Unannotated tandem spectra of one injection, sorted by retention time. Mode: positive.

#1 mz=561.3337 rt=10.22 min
282.2890 4
292.3056 4
309.3166 3
327.1587 3
330.8488 3
381.4105 4
387.2306 3
427.2759 3
457.2725 8
469.2952 4
501.3036 3
515.3256 15
516.3155 4
518.0044 5
519.2462 3
522.5224 2
536.8780 7
554.5733 2
554.9489 3
559.3832 100
559.5142 17
559.6136 3
561.3284 81

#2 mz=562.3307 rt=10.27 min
87.0438 8
124.0853 6
133.0918 11
162.1006 7
187.0091 6
196.0987 6
203.1264 5
205.1113 6
259.1933 7
261.1740 8
263.2337 5
282.2753 5
299.3009 8
310.3129 16
327.3344 7
445.2672 5
457.2718 6
457.3368 5
458.2756 7
460.2915 6
486.7061 9
486.9561 7
515.3232 20
516.3191 4
519.1669 6
521.9841 6
537.0135 4
548.3636 9
548.5339 7
559.3796 100
559.5245 8
559.6277 6
559.8470 9
560.3837 48
560.5352 10
562.3264 61

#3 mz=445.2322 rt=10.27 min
185.0655 12
289.2963 18
342.1954 17
343.1992 15
353.2330 12
399.2290 100
400.2387 17
417.2668 15
423.9827 16
442.3398 16
443.3302 85

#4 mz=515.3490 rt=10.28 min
85.0950 5
113.9977 5
169.0021 3
176.9584 6
213.2198 5
219.8719 3
269.1331 3
339.1636 3
343.1902 3
402.1935 3
424.2625 4
426.2049 4
429.1942 5
430.1987 4
448.2003 4
459.6633 5
469.3050 3
471.2901 5
471.3531 5
488.2268 4
489.3775 4
490.2603 4
507.3444 6
512.3392 3
513.3159 3
513.3943 6
515.3558 100

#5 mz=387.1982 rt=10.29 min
115.9602 4
345.9973 5
347.0278 2
371.2249 6
385.0561 3
385.2543 17
387.1983 100

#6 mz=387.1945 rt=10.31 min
109.1026 9
192.1942 4
210.1559 7
234.1402 5
301.1821 9
341.1982 4
341.9698 4
368.3269 6
371.2320 4
385.2139 5
385.2583 34
387.1985 100

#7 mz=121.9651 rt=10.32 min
102.6663 8
109.5174 9
121.9667 100

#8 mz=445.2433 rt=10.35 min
191.1502 6
203.1752 6
205.1095 8
291.1975 6
301.0788 4
330.0362 3
341.1985 5
352.6869 5
353.1787 11
353.6815 6
361.1920 5
361.6893 6
390.2097 4
390.7010 4
391.7051 7
399.2387 24
400.2336 10
417.9611 3
443.3357 39
445.2438 100

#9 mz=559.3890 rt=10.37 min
99.0821 27
117.0939 34
133.0689 34
134.0885 37
171.1419 27
208.9944 27
227.0119 27
262.2551 39
299.1591 51
311.3055 34
313.3251 27
331.2652 49
371.2450 30
385.3114 27
469.2927 30
504.2853 37
515.3385 83
517.9874 34
520.2787 28
555.0728 27
556.3814 100
557.3341 28
557.4188 89

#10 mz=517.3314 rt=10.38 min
159.1190 4
194.0986 6
331.1580 5
341.2115 4
429.2228 4
469.3287 11
479.3251 16
481.3335 7
504.1082 6
515.3547 100
517.3317 10

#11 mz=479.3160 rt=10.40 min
82.9441 38
98.9846 37
124.9367 34
158.1279 41
170.2076 37
267.1771 100
268.2603 34
311.1390 35
311.2896 24
435.3588 27

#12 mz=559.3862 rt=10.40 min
123.1190 5
154.0309 4
157.1061 6
203.1307 7
207.0141 4
299.1486 5
401.2185 6
457.2755 6
458.2944 9
467.1663 7
469.3151 7
470.3120 6
473.2679 4
487.3225 5
503.2754 7
505.7733 5
514.7439 5
515.3210 10
540.3449 5
556.3812 7
557.0199 5
557.3561 4
557.4935 8
559.3803 100

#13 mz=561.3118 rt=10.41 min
79.0566 4
87.0437 4
123.1203 4
125.0929 5
137.1346 3
162.1063 5
274.1791 5
282.2753 7
284.2720 4
287.1465 3
303.1961 4
310.3145 8
325.2109 4
391.1939 3
395.0572 4
419.2405 3
450.4430 3
457.2658 4
459.1963 5
479.3200 4
501.7465 3
515.3178 8
515.3543 3
519.1327 3
547.2596 4
558.3583 4
558.5076 6
559.0737 4
559.3829 100
559.5200 65

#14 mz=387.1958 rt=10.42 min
116.1085 6
139.0731 5
221.0282 4
232.0265 7
274.9366 5
341.1942 14
342.1917 4
385.2565 42
387.1984 100

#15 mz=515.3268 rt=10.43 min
137.0566 87
150.9773 89
185.1560 47
190.9001 68
203.0496 87
251.9802 53
332.2858 47
354.8085 74
406.1726 42
411.2765 68
435.3551 50
454.2228 71
457.3055 66
469.3069 92
470.3117 58
475.0030 66
476.9838 84
501.5402 68
513.3401 100
513.5040 42

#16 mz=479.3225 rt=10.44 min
98.9846 29
116.9942 7
142.9445 10
148.1183 8
311.1384 22
329.2671 6
378.8024 5
408.1746 6
430.2587 7
450.3620 7
465.3407 6
476.3132 7
477.3444 9
477.3862 7
479.3250 100

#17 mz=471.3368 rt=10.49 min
100.0807 10
112.0779 6
116.0807 6
132.9881 7
137.1108 5
176.9747 5
195.0618 5
197.0594 6
299.0878 9
327.0349 7
349.1686 5
399.2476 5
469.4244 7
471.3324 100

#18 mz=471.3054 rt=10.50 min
117.9603 45
123.1173 70
240.1623 100
289.0839 57
313.2691 43
409.1251 47
426.3049 75
453.2133 40
467.7719 70
469.2959 43
469.3339 47

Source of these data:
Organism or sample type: Homo sapiens
MS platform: maXis impact HD
Study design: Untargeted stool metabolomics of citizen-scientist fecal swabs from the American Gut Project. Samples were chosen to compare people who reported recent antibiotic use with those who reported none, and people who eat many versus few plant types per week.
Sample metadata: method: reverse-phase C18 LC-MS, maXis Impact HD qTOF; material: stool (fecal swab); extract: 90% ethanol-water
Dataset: American Gut Phase 1 - Metabolomics
Tags: human, stool, fecal, metabolome
